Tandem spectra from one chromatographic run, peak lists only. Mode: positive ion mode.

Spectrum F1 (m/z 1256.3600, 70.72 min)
<mz_values>566.5108 581.6120 596.8580 606.8828 608.9055 609.9022 648.8979 651.0042 653.0249 653.8230 656.8957 668.4946 669.8312 679.7896 680.7455 681.8252 695.9668 697.8807 699.0088 725.6056 891.1860 960.1824 1022.1982 1034.5453 1182.2916 1198.3738 1238.5905 1239.3695</mz_values>
<intensity_values>0.026 0.083 0.033 0.038 0.433 0.035 1.000 0.134 0.051 0.114 0.026 0.026 0.241 0.039 0.062 0.040 0.099 0.111 0.041 0.032 0.034 0.031 0.040 0.037 0.041 0.027 0.169 0.031</intensity_values>

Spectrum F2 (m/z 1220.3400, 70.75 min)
<mz_values>592.6707 608.6683 609.6730 610.6766 611.6799 612.6830</mz_values>
<intensity_values>0.023 0.178 0.681 1.000 0.673 0.151</intensity_values>

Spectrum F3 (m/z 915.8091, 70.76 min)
<mz_values>577.8451 590.8264 591.8073 592.7151 602.7985 604.7676 608.8686 614.6946 615.8406 616.8187 617.8806 628.9495 629.7278 643.7828 647.9366 659.8105 841.1598 855.9845 858.2207 860.0253 870.2695 880.2642 881.1283 884.3325 897.2805 898.2509 899.1613 899.9795</mz_values>
<intensity_values>0.120 0.047 0.112 0.050 0.071 0.051 0.053 0.100 0.116 0.100 0.112 0.076 0.085 0.091 0.052 0.052 0.077 0.068 0.104 0.288 0.072 0.050 0.088 0.055 0.416 1.000 0.654 0.050</intensity_values>

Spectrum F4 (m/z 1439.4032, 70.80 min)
<mz_values>553.7727 643.8594 657.8672 807.0122 831.3724 832.3607 834.3352 853.1527 862.8773 863.8551 877.2676 878.9343 879.7964 881.0823 907.2406 1049.6445 1123.4969 1133.4795 1308.9044 1313.5021 1339.8108 1363.6782 1367.6489 1373.5892 1380.5989 1405.6028 1421.8900 1423.2491</mz_values>
<intensity_values>0.243 0.376 0.221 0.281 0.248 1.000 0.336 0.436 0.223 0.614 0.330 0.981 0.290 0.335 0.266 0.420 0.421 0.251 0.470 0.241 0.227 0.334 0.290 0.339 0.385 0.303 0.643 0.452</intensity_values>

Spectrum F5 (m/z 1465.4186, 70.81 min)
<mz_values>576.8230 609.0471 752.8630 809.3452 857.2247 858.2827 861.0107 863.8383 864.9471 870.0200 879.9048 881.4026 882.8459 890.2458 913.7362 947.0502 1127.3883 1184.0948 1230.2964 1352.6949 1376.0704 1383.8403 1403.9113 1405.5085 1412.3512 1447.4198 1448.1549 1462.1061</mz_values>
<intensity_values>0.307 0.648 0.501 0.293 0.326 0.236 0.236 0.503 0.219 0.212 0.379 0.226 0.436 0.219 0.241 0.286 0.322 0.541 0.252 0.411 0.592 0.301 0.246 0.413 0.436 1.000 0.380 0.248</intensity_values>

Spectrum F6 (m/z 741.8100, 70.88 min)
<mz_values>132.1382 133.1416 608.6685 609.6729 610.6766</mz_values>
<intensity_values>0.172 0.055 0.054 0.370 1.000</intensity_values>

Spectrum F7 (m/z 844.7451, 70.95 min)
<mz_values>90.0920 95.0859 109.1007 123.1165 140.1436 184.0731 185.0766 224.0090 255.9284 260.8315 314.2574 320.2657 353.0630 444.0187 454.1967 500.9638 533.1827 579.7706 608.6680 732.5508 783.5760 788.6393 798.8499 826.8527</mz_values>
<intensity_values>0.029 0.025 0.025 0.039 0.047 1.000 0.055 0.023 0.022 0.021 0.020 0.028 0.021 0.023 0.023 0.026 0.021 0.022 0.072 0.026 0.020 0.034 0.025 0.085</intensity_values>

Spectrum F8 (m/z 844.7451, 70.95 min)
<mz_values>608.8798 609.8290 659.8651 826.1118 827.0464</mz_values>
<intensity_values>1.000 0.023 0.032 0.020 0.066</intensity_values>

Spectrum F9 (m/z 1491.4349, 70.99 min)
<mz_values>369.1822 546.8781 690.9614 724.3052 761.2205 865.2219 878.9225 879.9844 892.0693 904.9966 906.1351 917.3774 934.8732 1054.2195 1101.5212 1169.0781 1182.5188 1281.9203 1283.8420 1332.6244 1358.8735 1415.9171 1417.6678 1441.7574 1448.8370 1455.0336 1460.1842 1473.7059</mz_values>
<intensity_values>0.186 0.182 0.248 0.200 0.242 0.173 0.226 0.307 0.155 0.327 0.256 0.184 0.186 0.390 0.158 0.356 0.253 0.277 0.186 0.222 0.159 1.000 0.232 0.156 0.354 0.169 0.274 0.294</intensity_values>

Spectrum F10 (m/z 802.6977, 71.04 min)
<mz_values>184.1437 519.6653 534.8643 536.8428 546.8013 608.8784 609.9700 661.8220 690.8551 742.9867 744.0172 744.9097 746.0116 746.9961 757.0320 761.1292 767.1476 768.1747 770.0712 771.0369 775.1923 784.4144 785.0425 786.0842</mz_values>
<intensity_values>0.039 0.020 0.029 0.025 0.022 1.000 0.042 0.029 0.030 0.039 0.023 0.027 0.052 0.367 0.040 0.032 0.037 0.024 0.023 0.040 0.046 0.063 0.585 0.074</intensity_values>

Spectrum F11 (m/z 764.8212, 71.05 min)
<mz_values>464.7390 536.8593 597.0654 606.9908 608.9755 633.9200 652.0505 662.9966 686.0626 689.7930 690.9368 706.8944 709.0142 712.0000 729.0801 730.0564 731.0155 735.0630 746.0715 747.0697 747.9978 748.9606</mz_values>
<intensity_values>0.020 0.020 0.027 0.021 0.089 0.023 0.021 0.022 0.028 0.087 0.028 0.030 0.023 0.158 0.087 0.533 0.033 0.023 0.085 0.489 1.000 0.035</intensity_values>

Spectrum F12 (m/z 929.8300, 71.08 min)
<mz_values>576.8566 577.8314 601.7939 602.8074 603.7830 604.8136 605.7571 606.7660 623.7577 625.7913 627.8051 628.7819 629.7902 630.8006 631.8179 632.7654 645.7740 647.8511 651.9044 657.8785 658.8601 673.8446 894.2443 895.0897 911.2186 912.1328 913.1133 913.9871</mz_values>
<intensity_values>0.028 0.030 0.045 0.105 0.158 0.192 0.169 0.112 0.144 0.040 0.053 0.208 0.387 0.279 0.162 0.077 0.041 0.056 0.025 0.052 0.031 0.053 0.055 0.134 0.116 0.703 1.000 0.030</intensity_values>

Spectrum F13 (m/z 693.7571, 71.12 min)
<mz_values>308.1190 324.3742 341.6730 342.6874 353.7516 423.4827 506.0876 519.5139 566.8062 576.9536 596.1391 606.9503 608.9698 620.1002 623.8273 633.9084 635.5145 646.8539 647.9893 649.0070 658.0489 662.0270 662.8529 664.0165 665.7231 675.0617 676.0193 677.0319</mz_values>
<intensity_values>0.052 0.055 0.096 0.050 0.053 0.078 0.103 0.072 0.085 0.059 0.076 0.139 0.296 0.050 0.076 0.102 0.059 0.075 0.133 0.051 0.088 0.066 0.076 0.116 0.086 0.467 1.000 0.975</intensity_values>

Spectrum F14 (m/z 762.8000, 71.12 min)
<mz_values>113.0963 123.1154 184.0730 185.0764 186.0770 287.0766 744.8029</mz_values>
<intensity_values>0.031 0.022 1.000 0.160 0.071 0.021 0.061</intensity_values>

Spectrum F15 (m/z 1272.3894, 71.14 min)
<mz_values>352.3938 356.3882 608.6691 664.7313</mz_values>
<intensity_values>0.039 0.153 0.638 1.000</intensity_values>

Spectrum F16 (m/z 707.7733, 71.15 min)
<mz_values>171.1164 184.0731 185.0773 227.1783 261.0716 300.3264 328.3675 352.3705 356.3810 394.4391 450.5059 497.5975 518.8243 577.6475 585.5833 590.6670 607.6390 618.6937 619.6917 622.6840 623.6856 633.4167 688.7786 689.7280</mz_values>
<intensity_values>0.126 1.000 0.180 0.105 0.066 0.158 0.069 0.070 0.071 0.101 0.075 0.059 0.056 0.149 0.058 0.074 0.058 0.259 0.214 0.237 0.123 0.076 0.150 0.298</intensity_values>

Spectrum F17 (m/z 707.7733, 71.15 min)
<mz_values>184.2202 357.6862 366.7253 535.6952 550.0371 577.9791 590.8928 606.9832 608.9298 619.0049 620.0112 624.0773 632.9064 647.9569 649.9381 651.8104 655.0742 661.9219 662.9618 672.9873 675.9543 677.0400 677.9768 689.0394 689.9612 690.9564</mz_values>
<intensity_values>0.084 0.050 0.061 0.046 0.049 0.273 0.097 0.061 0.067 0.061 0.114 0.054 0.047 0.165 0.110 0.166 0.058 0.066 0.078 0.129 0.076 0.058 0.087 0.732 1.000 0.517</intensity_values>

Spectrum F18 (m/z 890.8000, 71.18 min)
<mz_values>563.7402 564.7552 565.7628 575.7241 576.7421 577.7150 578.7204 579.8096 589.7844 590.7558 591.7555 592.7732 593.7544 602.7930 603.7434 604.7671 605.7682 606.6974 616.7792 617.7797 618.7474 619.7697 630.8235 856.0925 872.1177 873.1528 874.0594 874.8184</mz_values>
<intensity_values>0.035 0.048 0.044 0.032 0.078 0.076 0.041 0.027 0.290 0.985 1.000 0.094 0.091 0.046 0.211 0.502 0.570 0.032 0.038 0.065 0.077 0.084 0.029 0.047 0.053 0.192 0.567 0.027</intensity_values>

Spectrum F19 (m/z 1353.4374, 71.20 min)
<mz_values>609.0620 725.9373 740.5430 742.0828 743.6650 746.9910 749.9958 751.0138 752.9642 766.0867 766.9538 767.9655 768.9570 770.0084 779.9589 780.8929 781.9938 793.0020 793.9283 794.9675 1086.2678 1102.0160 1268.8998 1294.5450 1318.7931 1322.7222 1336.7036 1337.6454</mz_values>
<intensity_values>0.102 0.059 0.119 0.079 0.064 1.000 0.046 0.050 0.059 0.042 0.053 0.135 0.160 0.082 0.070 0.040 0.052 0.048 0.162 0.057 0.059 0.043 0.041 0.180 0.096 0.046 0.178 0.081</intensity_values>

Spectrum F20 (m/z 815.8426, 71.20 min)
<mz_values>184.1280 533.5984 547.8322 559.7580 561.7567 563.8967 573.7952 608.9507 609.9576 630.7914 674.0675 689.8756 704.1172 714.1661 717.8905 728.0483 730.0782 756.0187 757.0183 758.0500 759.9868 772.1055 774.1600 780.1102 784.1166 798.0365 799.0272 799.8859</mz_values>
<intensity_values>0.272 0.022 0.024 0.035 0.062 0.035 0.035 0.025 0.089 0.041 0.022 0.022 0.022 0.029 0.024 0.029 0.022 0.090 0.025 0.099 0.419 0.063 0.037 0.143 0.032 1.000 0.068 0.060</intensity_values>

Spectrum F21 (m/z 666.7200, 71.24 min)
<mz_values>150.0474 176.8404 204.0078 209.9734 217.1971 282.2867 282.3100 298.3204 311.2957 338.3784 339.3807 352.3924 353.3969 354.3986 356.3893 357.3919 358.3953 383.6863 427.8062 433.8912 465.7532 608.6470 647.7321 648.7316</mz_values>
<intensity_values>0.060 0.048 0.041 0.056 0.057 0.045 0.045 0.048 0.099 0.116 0.200 0.287 0.410 0.138 0.712 1.000 0.320 0.054 0.057 0.056 0.044 0.078 0.116 0.115</intensity_values>

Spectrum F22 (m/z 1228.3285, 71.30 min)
<mz_values>607.9297 608.8436 609.8267 620.8793 621.8692 622.7998 624.0063 624.8001 625.7229 626.7086 634.9261 638.8517 642.7371 652.7326 653.7194 654.8450 667.8019 668.8374 670.7868 680.8700 890.2114 1125.2518 1155.5576 1169.5092 1171.5835 1185.7184 1211.4750 1212.4207</mz_values>
<intensity_values>0.059 0.719 0.603 0.571 1.000 0.080 0.096 0.560 0.195 0.137 0.057 0.082 0.073 0.614 0.107 0.085 0.047 0.305 0.049 0.428 0.097 0.047 0.044 0.076 0.059 0.053 0.248 0.070</intensity_values>

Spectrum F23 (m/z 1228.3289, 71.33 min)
<mz_values>484.7000 514.8060 575.7177 595.1016 596.7249 597.8588 608.9232 620.8685 622.9863 624.7435 625.8721 634.9341 639.2468 643.0408 652.9674 653.8949 665.9873 666.9415 667.9510 669.9907 765.5698 870.2611 890.1262 922.2231 1012.3293 1014.4058 1168.6353 1210.5820</mz_values>
<intensity_values>0.030 0.030 0.073 0.067 0.050 0.054 0.801 1.000 0.214 0.127 0.073 0.052 0.049 0.032 0.332 0.136 0.107 0.051 0.222 0.036 0.034 0.034 0.057 0.042 0.045 0.036 0.038 0.104</intensity_values>

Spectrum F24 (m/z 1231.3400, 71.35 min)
<mz_values>129.1695 131.1288 141.9815 187.2209 296.3310 297.3358 298.7740 300.3251 301.3289 310.3459 311.3481 338.3752 352.3931 353.3993 356.3880 357.3911 536.6066 540.7292 577.3007 590.6571 591.6682 604.6714 608.6691 609.6727 622.6851 623.6880 1094.3242 1141.2325</mz_values>
<intensity_values>0.023 0.021 0.023 0.026 0.208 0.065 0.025 0.138 0.046 0.088 0.044 0.036 0.222 0.087 0.162 0.032 0.041 0.025 0.027 0.077 0.061 0.050 1.000 0.925 0.889 0.851 0.027 0.026</intensity_values>

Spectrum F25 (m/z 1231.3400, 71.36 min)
<mz_values>608.9226 609.9158 611.0005 622.9150 623.9236</mz_values>
<intensity_values>0.799 0.827 0.026 1.000 0.993</intensity_values>

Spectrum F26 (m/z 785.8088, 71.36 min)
<mz_values>253.2869 309.3785 323.3807 421.4986 449.6646 477.6733 491.5042 519.7682 533.6373 561.8093 575.8247 603.9288 617.8702 645.8958 673.9103 687.8705 701.9667 715.9452 725.9313 727.9672 729.0638 729.9928 740.1198 744.1079 750.0087 767.0519 768.0391 769.0444</mz_values>
<intensity_values>0.034 0.039 0.048 0.043 0.032 0.037 0.044 0.035 0.054 0.031 0.038 0.037 0.032 0.032 0.046 0.037 0.061 0.043 0.031 0.083 0.046 0.094 0.042 0.036 0.115 0.078 1.000 0.048</intensity_values>

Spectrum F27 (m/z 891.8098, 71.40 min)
<mz_values>339.2684 535.8344 536.8285 553.7666 554.7697 571.8101 572.8485 577.7655 578.7169 592.7926 593.8105 594.8937 604.8136 605.8528 606.7821 609.8273 721.0177 735.0770 791.0833 805.1957 819.1671 833.1055 835.1885 837.0519 858.1824 874.1975 875.2086 876.1373</mz_values>
<intensity_values>0.102 0.083 0.095 0.194 0.164 0.102 0.098 0.119 0.078 0.099 0.126 0.077 0.073 0.059 0.064 0.069 0.102 0.064 0.077 0.062 0.094 0.103 0.078 0.186 0.064 0.263 1.000 0.196</intensity_values>

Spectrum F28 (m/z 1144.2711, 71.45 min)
<mz_values>489.1487 522.4441 554.6383 563.9048 567.7744 582.7936 609.0168 667.6824 738.2327 758.5708 804.9326 835.3068 863.1127 891.9261 918.4459 933.1207 994.3552 996.2736 1001.4921 1040.6550 1046.6438 1056.3708 1068.5377 1070.4668 1084.4823 1102.2295 1114.7592 1126.3055</mz_values>
<intensity_values>0.241 0.194 0.388 0.246 0.244 0.177 0.336 0.182 0.273 0.368 0.406 0.177 0.188 0.677 0.242 0.283 0.185 0.220 0.198 0.263 0.242 0.343 0.201 0.199 0.458 0.293 0.240 1.000</intensity_values>

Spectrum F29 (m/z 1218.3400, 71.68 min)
<mz_values>296.3309 297.3340 352.3929 353.3964 590.6604 591.6632 592.6644 608.6691 609.6726 610.6764</mz_values>
<intensity_values>0.111 0.063 0.097 0.078 0.035 0.073 0.038 0.496 1.000 0.461</intensity_values>

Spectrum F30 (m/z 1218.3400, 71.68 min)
<mz_values>608.8936 609.8918 610.8700</mz_values>
<intensity_values>0.504 1.000 0.483</intensity_values>

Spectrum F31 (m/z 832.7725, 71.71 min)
<mz_values>91.9870 117.1323 129.1718 184.0731 198.2319 267.2659 343.2945 420.9094 493.7795 537.7380 615.5034 634.1772 649.0293 814.8643</mz_values>
<intensity_values>0.166 0.183 0.229 1.000 0.219 0.278 0.215 0.222 0.267 0.226 0.228 0.215 0.268 0.708</intensity_values>

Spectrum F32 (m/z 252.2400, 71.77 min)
<mz_values>138.1810 138.8440 153.1912 153.9401 155.2034 155.9124 180.8930</mz_values>
<intensity_values>0.656 0.033 1.000 0.061 0.174 0.025 0.458</intensity_values>

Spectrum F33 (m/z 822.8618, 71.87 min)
<mz_values>521.5458 522.6404 523.7098 535.6680 536.6761 549.7185 550.8489 551.7933 577.7291 735.1509 738.0065 740.1306 752.2032 758.0439 760.1346 762.8228 763.8556 765.1582 767.1312 770.0562 781.0824 787.0422 788.1621 791.2094 795.0344 804.5242 805.2170 806.0779</mz_values>
<intensity_values>0.109 0.076 0.493 0.076 0.096 0.851 0.086 0.371 0.350 0.178 0.098 0.115 0.116 0.176 0.122 0.295 0.137 0.181 0.477 0.280 0.125 0.187 0.219 0.084 0.091 0.385 1.000 0.293</intensity_values>

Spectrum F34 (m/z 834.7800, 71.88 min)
<mz_values>355.3038 510.8083 535.1626 535.8298 539.7501 549.7502 550.8973 561.7973 563.7872 566.8878 567.8928 576.8228 577.8058 578.8622 589.9120 594.9703 678.8060 774.6539 777.0129 779.1316 788.5747 793.2142 799.1566 800.2825 803.0133 816.3065 817.1798 818.1967</mz_values>
<intensity_values>0.067 0.055 0.065 0.114 0.072 0.183 0.180 0.128 0.099 0.114 0.063 0.071 0.177 0.050 0.078 0.054 0.061 0.091 0.132 0.051 0.073 0.086 0.115 0.086 0.050 0.411 1.000 0.418</intensity_values>

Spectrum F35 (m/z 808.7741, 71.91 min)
<mz_values>499.7041 509.8223 523.6901 528.7526 535.6499 537.7507 546.6315 563.8124 564.6238 596.8694 610.1209 625.7957 626.6715 659.5411 668.7709 696.9603 697.8882 745.5002 749.7732 753.2030 754.0377 760.1914 773.1094 774.0201 781.0664 790.2046 791.1229 792.0913</mz_values>
<intensity_values>0.028 0.099 0.026 0.038 0.097 0.057 0.029 0.098 0.032 0.022 0.023 0.022 0.024 0.025 0.025 0.039 0.027 0.021 0.113 0.043 0.159 0.022 0.146 0.147 0.024 0.066 1.000 0.200</intensity_values>

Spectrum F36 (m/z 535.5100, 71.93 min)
<mz_values>97.1013 296.3305</mz_values>
<intensity_values>0.188 1.000</intensity_values>

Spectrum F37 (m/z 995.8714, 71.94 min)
<mz_values>604.8942 673.8689 700.0391 739.8369 785.8683 842.2423 880.1481 884.1635 896.2301 905.4569 906.2183 920.2675 934.3210 936.2456 937.2689 938.2424 940.2437 953.9491 959.7260 960.4299 964.0905 965.0779 977.2312 978.2852 979.2358 987.3230</mz_values>
<intensity_values>0.027 0.028 0.025 0.021 0.030 0.021 0.031 0.023 0.031 0.021 0.124 0.025 0.021 0.123 0.051 0.091 0.085 0.043 0.057 0.081 0.058 0.027 0.183 1.000 0.101 0.028</intensity_values>

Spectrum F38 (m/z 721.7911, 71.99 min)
<mz_values>157.1012 184.0734 212.2377 216.2322 240.2674 244.2632 268.2997 272.2944 282.3156 296.3309 297.3357 300.3260 301.3295 324.3635 328.3574 338.3776 352.3925 354.3702 356.3885 357.3928 624.6500 632.7123 633.7115 650.7129 651.7173 702.7888 703.7911 721.7983</mz_values>
<intensity_values>0.411 0.240 0.057 0.264 0.066 0.144 0.073 0.314 0.130 0.252 0.044 1.000 0.197 0.039 0.105 0.202 0.102 0.046 0.646 0.219 0.051 0.051 0.045 0.100 0.053 0.122 0.065 0.542</intensity_values>

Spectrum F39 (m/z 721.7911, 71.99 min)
<mz_values>157.1487 595.5697 634.9927 651.0005 651.9843 660.9323 661.9092 663.9229 665.5420 686.8608 691.9768 703.0249 703.9773 704.9523 705.8506</mz_values>
<intensity_values>0.106 0.088 0.079 0.116 0.089 0.065 0.091 0.061 0.069 0.073 0.107 0.348 1.000 0.750 0.085</intensity_values>

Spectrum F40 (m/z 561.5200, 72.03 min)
<mz_values>123.0798 149.1005 151.1756 165.1803 177.2109 209.2342 221.2811 225.1819 263.3276 281.1993 407.6800 421.6921 435.6855 463.7123 477.6982 505.7243 542.7835 543.7545 544.5806</mz_values>
<intensity_values>0.088 0.069 0.091 0.031 0.041 0.039 0.036 0.029 0.062 0.047 0.028 0.058 0.044 0.026 0.031 0.040 0.074 1.000 0.056</intensity_values>

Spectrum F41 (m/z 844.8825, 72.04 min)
<mz_values>184.2217 561.7981 562.7690 563.7305 564.8611 575.7968 577.8598 588.8116 589.8466 590.8602 591.8592 603.7685 605.8099 608.9294 609.9861 660.8627 769.9896 786.2474 789.0597 790.0480 804.2435 810.1737 811.1803 812.0790 813.2186 818.2917 828.1146 829.1647</mz_values>
<intensity_values>0.054 0.052 0.045 0.065 0.025 0.025 0.026 0.039 0.086 0.098 0.064 0.033 0.022 0.171 1.000 0.073 0.023 0.047 0.036 0.102 0.030 0.116 0.086 0.034 0.027 0.031 0.894 0.412</intensity_values>

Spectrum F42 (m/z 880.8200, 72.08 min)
<mz_values>551.7675 552.7589 553.7739 577.7867 578.7793 579.7732 580.7972 581.7711 582.4100 605.8308 606.8224 607.7950 608.9271 634.8533 635.8853 825.0155 862.2078 863.2367 864.0964</mz_values>
<intensity_values>0.053 0.118 0.118 0.236 0.727 1.000 0.708 0.683 0.037 0.222 0.614 0.767 0.020 0.021 0.029 0.021 0.032 0.093 0.231</intensity_values>

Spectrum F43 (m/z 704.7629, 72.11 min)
<mz_values>184.1002 284.3526 366.3911 380.6539 382.4479 436.4865 563.7301 579.4703 590.9923 592.8402 644.7794 646.9813 648.1031 648.8955 659.0051 659.8981 660.9720 661.9009 668.2005 668.9941 670.0177 673.0281 673.9964 677.0452 685.9131 686.9484 687.9324 689.9252</mz_values>
<intensity_values>0.123 0.133 0.037 0.024 0.043 0.033 0.024 0.059 0.023 0.029 0.085 0.060 0.029 0.042 0.039 0.021 0.021 0.020 0.032 0.067 0.058 0.025 0.031 0.030 0.198 0.876 1.000 0.055</intensity_values>

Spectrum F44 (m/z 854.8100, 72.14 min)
<mz_values>551.7744 552.7644 553.7507 579.8060 580.8005 581.7821 582.7787 609.8804 836.2046 837.1636</mz_values>
<intensity_values>0.193 0.631 0.642 0.235 0.845 1.000 0.028 0.021 0.035 0.049</intensity_values>

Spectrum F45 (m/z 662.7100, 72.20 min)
<mz_values>644.9480 645.9205</mz_values>
<intensity_values>1.000 0.128</intensity_values>

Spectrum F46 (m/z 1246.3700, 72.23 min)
<mz_values>352.3933 353.3978 608.6693 609.6727 610.6769 636.6998 637.7046 638.7080</mz_values>
<intensity_values>0.035 0.028 0.489 0.968 0.441 0.422 1.000 0.540</intensity_values>

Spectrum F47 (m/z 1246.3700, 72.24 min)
<mz_values>608.9431 609.9461 610.9471 636.9475 637.9691 638.9672</mz_values>
<intensity_values>0.528 0.980 0.452 0.468 1.000 0.537</intensity_values>

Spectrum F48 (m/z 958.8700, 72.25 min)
<mz_values>575.7616 576.7579 601.7010 602.7675 603.7626 604.7490 605.7631 629.7899 630.7682 631.7911 632.8165 633.7856 656.8271 657.8291 658.8177 659.8370 660.8483 661.8395 684.8733 685.8812 686.8756 687.8982 902.1289 923.1617 924.1462 940.3939 941.1885 942.1332</mz_values>
<intensity_values>0.035 0.039 0.046 0.098 0.181 0.286 0.134 0.126 0.312 0.290 0.294 0.178 0.072 0.387 0.883 0.592 0.147 0.093 0.035 0.043 0.076 0.048 0.042 0.111 0.092 0.098 1.000 0.878</intensity_values>

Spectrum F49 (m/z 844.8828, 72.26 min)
<mz_values>184.1281 528.6467 532.8716 560.9357 576.8165 587.7611 588.7811 590.8265 602.7775 608.9015 609.7877 659.8368 702.1368 771.0715 785.1793 787.1143 788.0940 789.0133 792.0863 799.1467 803.1633 809.1177 810.0587 813.1587 817.2346 826.3920 827.1361 828.1245</mz_values>
<intensity_values>0.058 0.024 0.025 0.024 0.025 0.039 0.069 0.032 0.056 1.000 0.030 0.128 0.027 0.025 0.032 0.023 0.053 0.374 0.027 0.053 0.031 0.040 0.096 0.045 0.025 0.056 0.682 0.410</intensity_values>

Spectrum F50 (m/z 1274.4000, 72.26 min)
<mz_values>324.3617 619.6941 636.7008 637.7049 638.7080</mz_values>
<intensity_values>0.026 0.024 0.489 1.000 0.518</intensity_values>

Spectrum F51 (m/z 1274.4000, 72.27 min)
<mz_values>637.0370 637.9686 638.8997 639.7399</mz_values>
<intensity_values>0.620 1.000 0.403 0.024</intensity_values>

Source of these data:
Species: Homo sapiens
Instrument: LTQ Orbitrap Velos
This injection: material: primary human airway epithelial cells; treatment: icMERS-CoV infection; time: 24 h; method: lipidomics LC-MS/MS positive mode, HSS T3 column, LTQ Orbitrap Velos
Study: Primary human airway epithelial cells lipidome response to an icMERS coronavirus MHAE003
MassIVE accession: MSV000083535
